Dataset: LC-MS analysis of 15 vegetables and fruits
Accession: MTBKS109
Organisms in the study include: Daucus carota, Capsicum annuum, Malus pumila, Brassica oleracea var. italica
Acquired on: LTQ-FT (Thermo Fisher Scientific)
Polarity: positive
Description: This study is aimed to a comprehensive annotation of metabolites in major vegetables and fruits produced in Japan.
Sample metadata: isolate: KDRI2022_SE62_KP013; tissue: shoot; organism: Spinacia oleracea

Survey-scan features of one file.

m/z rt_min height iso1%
575.078 50.89 5.3e4 -
107.427 50.89 4.6e4 -
537.333 50.89 4.3e4 -
537.363 50.89 3.9e4 -
536.904 50.89 3.7e4 -
847.064 50.89 3.6e4 -
537.447 50.89 3.2e4 -
749.412 50.89 2.7e4 -
538.287 50.89 2.5e4 -
967.413 50.95 6.0e4 -
1120.612 50.95 4.7e4 -
846.072 50.95 4.3e4 -
1028.462 51.02 4.0e4 -
695.293 51.09 4.3e4 -
945.341 51.15 1.5e5 85
784.393 51.15 1.1e5 -
769.145 51.15 9.7e4 -
847.225 51.15 7.8e4 -
357.143 51.15 2.8e4 -
745.536 51.15 2.2e4 -
709.268 51.20 1.0e5 52
651.398 51.20 3.7e4 -
950.362 51.20 3.7e4 -
1087.474 51.20 3.4e4 -
314.126 51.20 3.3e4 -
649.288 51.26 3.1e4 -
691.262 51.26 2.3e4 -
595.130 51.31 1.5e5 34
538.218 51.31 1.1e5 30
455.350 51.40 3.1e4 -
807.386 51.40 2.4e4 -
233.092 51.40 2.3e4 -
692.365 51.48 1.4e5 -
635.307 51.48 5.5e4 40
820.336 51.48 2.8e4 73
803.251 51.57 8.1e4 -
912.366 51.57 4.6e4 -
707.293 51.64 1.8e5 41
913.372 51.64 1.1e5 50
256.059 51.64 1.0e5 -
770.262 51.64 3.9e4 -
780.293 51.64 3.7e4 -
258.056 51.64 3.3e4 -
1008.363 51.73 8.4e4 -
768.313 51.73 5.9e4 -
487.340 51.73 1.9e4 -
249.206 51.73 1.6e4 -
809.400 51.81 1.0e5 43
1003.477 51.87 9.9e4 -
843.439 51.87 6.3e4 -
665.389 51.87 3.9e4 -
667.297 51.94 7.3e4 -
695.293 51.94 7.3e4 33
503.154 51.94 4.0e4 -
455.143 51.94 3.7e4 -
693.277 52.01 1.9e5 45
1357.734 52.01 1.8e5 76
613.374 52.01 1.8e5 38
485.326 52.01 1.8e5 28
567.368 52.01 1.4e5 45
633.363 52.01 1.2e5 38
719.257 52.01 1.1e5 31
411.325 52.01 1.1e5 34
615.350 52.01 1.1e5 36
498.357 52.01 9.1e4 39
895.326 52.01 8.8e4 -
279.107 52.01 8.7e4 -
789.408 52.01 7.3e4 -
865.322 52.01 7.0e4 -
1089.528 52.01 6.3e4 39
421.310 52.01 6.2e4 -
293.123 52.01 5.3e4 -
643.347 52.01 5.3e4 -
425.165 52.01 5.3e4 -
771.400 52.01 4.9e4 -
1252.590 52.01 4.3e4 -
967.416 52.01 4.3e4 -
749.277 52.01 4.2e4 -
631.383 52.01 4.0e4 -
989.485 52.01 3.3e4 -
839.171 52.01 3.3e4 -
423.325 52.01 3.3e4 -
413.341 52.01 3.3e4 -
393.315 52.01 3.2e4 -
943.482 52.01 3.1e4 -
480.345 52.01 2.6e4 -
467.315 52.01 2.4e4 -
605.226 52.01 2.3e4 -
551.193 52.01 1.8e4 -
649.287 52.07 1.9e5 43
828.438 52.07 1.8e5 41
1414.655 52.07 1.3e5 82
805.328 52.07 1.1e5 45
1173.427 52.07 9.7e4 -
1235.570 52.07 9.5e4 -
733.275 52.07 7.2e4 -
608.223 52.07 6.3e4 25
1332.111 52.07 6.3e4 -
718.287 52.07 6.1e4 75
1081.962 52.07 5.4e4 -
1104.551 52.07 4.6e4 -
441.160 52.07 4.6e4 -
604.247 52.07 3.0e4 -
781.436 52.07 3.0e4 -
579.134 52.07 2.9e4 -
971.474 52.07 2.3e4 -
670.709 52.07 2.2e4 -
391.285 52.07 1.6e4 -
519.077 52.14 1.7e5 22
807.381 52.20 5.9e4 -
675.263 52.20 2.6e4 -
963.781 52.20 1.5e4 -
987.480 52.24 1.7e5 54
1103.529 52.24 7.5e4 -
696.397 52.24 6.1e4 -
1133.540 52.24 5.1e4 63
609.363 52.24 3.6e4 -
969.478 52.24 1.4e4 -
1282.612 52.28 1.5e5 -
652.267 52.28 5.9e4 -
959.677 52.28 1.9e4 -
1149.518 52.28 1.8e4 -
668.283 52.34 3.5e4 37
691.261 52.34 2.7e4 -
745.272 52.42 1.6e5 45
552.235 52.42 1.1e5 -
779.278 52.42 8.1e4 -
318.227 52.42 5.0e4 -
411.288 52.42 4.8e4 -
361.091 52.42 1.7e4 -
538.216 52.52 1.8e4 -
425.092 52.62 6.3e4 -
610.236 52.62 4.8e4 -
407.082 52.62 2.4e4 -
1024.127 52.71 1.7e5 -
823.332 52.71 3.8e4 -
795.413 52.71 2.7e4 -
198.185 52.71 1.8e4 -
809.396 52.79 1.5e5 47
955.454 52.79 1.1e5 57
1263.567 52.79 1.1e5 80
647.380 52.79 1.0e5 -
797.431 52.79 9.9e4 -
839.369 52.79 6.7e4 38
1280.587 52.79 3.4e4 -
579.173 52.79 3.2e4 -
1118.512 52.79 2.7e4 -
853.384 52.79 2.6e4 -
660.270 52.79 2.2e4 -
859.193 52.83 1.2e5 45
895.359 52.83 1.2e5 -
453.179 52.83 6.8e4 -
1101.515 52.83 3.5e4 58
397.310 52.83 3.3e4 -
960.489 52.83 2.5e4 -
453.121 52.83 1.5e4 -
896.349 52.88 5.0e4 -
748.300 52.88 3.9e4 -
1303.533 52.88 3.5e4 -
652.266 52.88 3.3e4 75
651.120 52.88 1.5e4 -
828.437 52.92 1.5e5 47
675.378 52.92 4.5e4 -
472.201 52.92 3.1e4 -
483.272 52.92 2.8e4 -
846.074 52.92 2.8e4 -
747.284 52.92 2.1e4 -
613.373 52.97 1.9e5 46
1357.736 52.97 1.9e5 93
411.325 52.97 1.4e5 33
1266.079 52.97 1.3e5 -
498.357 52.97 1.2e5 35
988.486 52.97 1.0e5 30
789.405 52.97 8.9e4 41
455.174 52.97 8.3e4 -
601.234 52.97 8.3e4 -
675.749 52.97 8.3e4 -
421.310 52.97 7.8e4 -
587.217 52.97 7.7e4 -
507.078 52.97 6.6e4 -
972.489 52.97 6.4e4 63
393.315 52.97 6.2e4 -
771.396 52.97 6.2e4 -
634.366 52.97 5.6e4 50
631.383 52.97 5.4e4 35
643.347 52.97 5.3e4 -
693.383 52.97 5.2e4 -
544.364 52.97 4.6e4 -
715.282 52.97 4.0e4 -
480.344 52.97 3.7e4 -
839.157 52.97 3.1e4 -
467.315 52.97 2.8e4 -
490.232 52.97 1.5e4 -
1103.527 53.03 1.9e5 67
567.367 53.03 1.8e5 36
615.349 53.03 1.2e5 45
293.123 53.03 9.1e4 -
909.344 53.03 9.0e4 48
750.202 53.03 6.6e4 -
617.232 53.03 4.9e4 -
744.357 53.03 4.9e4 -
413.342 53.03 4.5e4 -
1292.533 53.03 4.0e4 -
603.387 53.03 3.4e4 -
309.118 53.03 3.2e4 -
395.331 53.03 2.1e4 -
680.768 53.09 7.4e4 -
691.258 53.09 6.2e4 -
672.781 53.09 4.0e4 -
651.303 53.09 3.7e4 -
505.097 53.09 3.4e4 -
423.325 53.09 3.2e4 -
1304.566 53.09 2.1e4 -
1089.523 53.16 3.5e4 -
441.335 53.16 2.9e4 -
633.362 53.22 8.7e4 -
469.331 53.22 5.0e4 -
845.298 53.22 2.2e4 -
845.079 53.22 2.1e4 -
971.487 53.30 1.5e5 -
911.352 53.30 9.7e4 -
696.396 53.30 4.3e4 -
606.760 53.30 4.1e4 -
207.159 53.30 3.9e4 -
775.315 53.30 3.1e4 -
921.453 53.37 8.0e4 41
535.109 53.37 7.6e4 -
824.347 53.37 1.9e4 -
766.419 53.45 1.3e5 47
1252.599 53.45 6.1e4 -
659.271 53.45 5.2e4 -
524.111 53.45 1.7e4 -
810.417 53.50 4.1e4 -
647.271 53.50 3.8e4 -
791.383 53.50 3.6e4 -
532.192 53.50 2.8e4 -
794.348 53.50 1.9e4 -
805.323 53.50 1.6e4 -
1088.436 53.56 7.8e4 -
533.092 53.56 5.7e4 -
666.393 53.56 4.4e4 -
627.281 53.56 2.3e4 -
1367.614 53.62 1.9e5 68
1235.573 53.62 1.6e5 66
1089.521 53.62 1.4e5 -
935.281 53.62 1.2e5 -
757.354 53.62 6.9e4 44
279.107 53.62 5.7e4 -
865.331 53.62 4.2e4 -
1091.521 53.62 3.2e4 -
425.165 53.62 2.9e4 -
490.228 53.62 2.8e4 -
759.412 53.62 2.3e4 -
837.392 53.70 1.3e5 54
823.335 53.70 5.7e4 -
703.782 53.70 4.7e4 -
894.358 53.70 3.8e4 63
971.504 53.70 1.9e4 -
973.500 53.77 6.6e4 74
455.351 53.77 5.9e4 -
437.341 53.77 3.1e4 -
519.077 53.81 7.4e4 -
677.283 53.81 4.9e4 46
225.149 53.81 1.8e4 -
576.335 53.86 2.9e4 -
551.140 53.86 2.8e4 -
747.289 53.86 1.9e4 -
425.094 53.86 1.6e4 -
672.340 53.91 4.9e4 -
663.368 53.91 3.7e4 29
695.297 53.91 2.6e4 -
1103.520 53.96 1.1e5 -
397.310 53.96 9.3e4 -
830.357 53.96 5.8e4 -
1252.602 53.96 5.0e4 -
874.443 53.96 4.3e4 -
389.170 53.96 4.2e4 -
675.268 53.96 3.9e4 56
696.395 53.96 3.7e4 -
415.320 53.96 3.4e4 -
249.206 53.96 1.6e4 -
985.428 54.00 6.7e4 -
810.403 54.00 4.0e4 -
852.428 54.00 2.4e4 -
471.346 54.04 1.8e5 32
617.260 54.04 1.6e5 35
1004.473 54.04 1.5e5 59
453.336 54.04 7.1e4 -
823.379 54.04 4.2e4 -
731.365 54.10 1.3e5 35
912.401 54.10 6.6e4 -
524.238 54.10 5.7e4 -
843.408 54.14 2.9e4 -
671.961 54.19 8.1e4 -
615.790 54.19 5.9e4 -
847.067 54.19 3.8e4 -
520.989 54.23 1.4e5 -
520.961 54.23 1.3e5 -
613.691 54.23 9.3e4 -
610.565 54.23 6.5e4 -
525.102 54.23 6.5e4 -
104.221 54.23 6.1e4 -
649.792 54.23 5.7e4 -
521.368 54.23 5.5e4 39
521.288 54.23 5.5e4 40
520.883 54.23 4.6e4 -
522.011 54.23 4.5e4 -
521.394 54.23 4.4e4 -
521.473 54.23 4.3e4 84
520.764 54.23 3.5e4 -
518.418 54.23 3.5e4 -
521.420 54.23 3.5e4 96
520.792 54.23 2.7e4 -
677.020 54.29 1.7e5 -
981.365 54.29 1.4e5 46
614.737 54.29 1.3e5 -
747.086 54.29 9.9e4 -
748.640 54.29 9.3e4 -
674.480 54.29 9.1e4 -
964.822 54.29 7.1e4 -
522.221 54.29 5.0e4 -
520.084 54.29 4.9e4 -
521.315 54.29 4.7e4 -
522.184 54.29 4.6e4 -
521.447 54.29 4.2e4 56
670.711 54.29 3.7e4 -
673.219 54.35 1.5e5 -
959.673 54.35 7.9e4 -
962.237 54.35 6.8e4 -
611.602 54.35 4.5e4 -
521.341 54.35 3.9e4 61
846.065 54.35 3.8e4 -
560.320 54.35 2.8e4 -
520.716 54.35 1.9e4 -
520.344 54.35 1.6e4 -
839.169 54.39 2.6e4 -
1120.594 54.43 4.1e4 -
693.284 54.43 2.6e4 -
776.388 54.48 1.3e5 -
657.067 54.48 4.3e4 -
763.353 54.53 1.7e5 32
857.384 54.53 1.5e5 39
717.348 54.60 1.7e5 42
1018.451 54.60 1.4e5 46
856.397 54.60 8.1e4 -
775.352 54.60 6.4e4 -
509.369 54.60 3.1e4 -
487.341 54.66 1.8e5 34
663.373 54.66 1.6e5 -
595.368 54.66 6.6e4 -
852.424 54.66 6.1e4 -
423.326 54.66 3.3e4 -
791.386 54.66 2.4e4 -
809.396 54.72 9.0e4 48
600.293 54.72 6.3e4 -
1105.530 54.72 3.4e4 -
544.363 54.72 2.0e4 -
957.469 54.77 1.9e5 53
1103.527 54.77 1.6e5 -
421.310 54.77 4.2e4 -
467.319 54.77 1.7e4 -
811.410 54.84 1.8e5 43
439.321 54.84 1.7e5 34
1235.572 54.84 1.7e5 -
675.267 54.84 1.5e5 39
828.438 54.84 8.3e4 -
971.493 54.84 5.7e4 -
1089.523 54.84 5.0e4 -
324.207 54.84 3.8e4 -
865.327 54.84 3.4e4 -
651.402 54.84 3.4e4 -
643.341 54.84 2.9e4 -
634.364 54.84 2.7e4 -
1438.653 54.84 2.3e4 -
661.349 54.90 1.5e5 47
485.326 54.90 1.3e5 29
507.113 54.90 1.2e5 -
498.358 54.90 5.5e4 -
1357.756 54.90 4.7e4 66
789.401 54.90 3.2e4 -
537.124 54.90 3.2e4 -
393.316 54.90 2.4e4 -
751.770 54.90 2.0e4 -
497.185 54.94 1.3e5 20
649.287 54.94 9.8e4 36
1374.119 54.94 8.5e4 -
615.350 54.94 6.0e4 -
969.508 54.94 5.2e4 -
464.285 54.94 2.8e4 -
412.330 54.94 2.7e4 -
279.108 54.94 2.5e4 -
999.481 55.01 1.7e5 51
335.133 55.01 1.3e5 -
761.270 55.01 1.2e5 24
981.469 55.01 1.0e5 -
867.437 55.01 9.5e4 50
611.218 55.01 8.9e4 34
467.175 55.01 8.7e4 -
1131.532 55.01 8.5e4 -
321.117 55.01 7.5e4 -
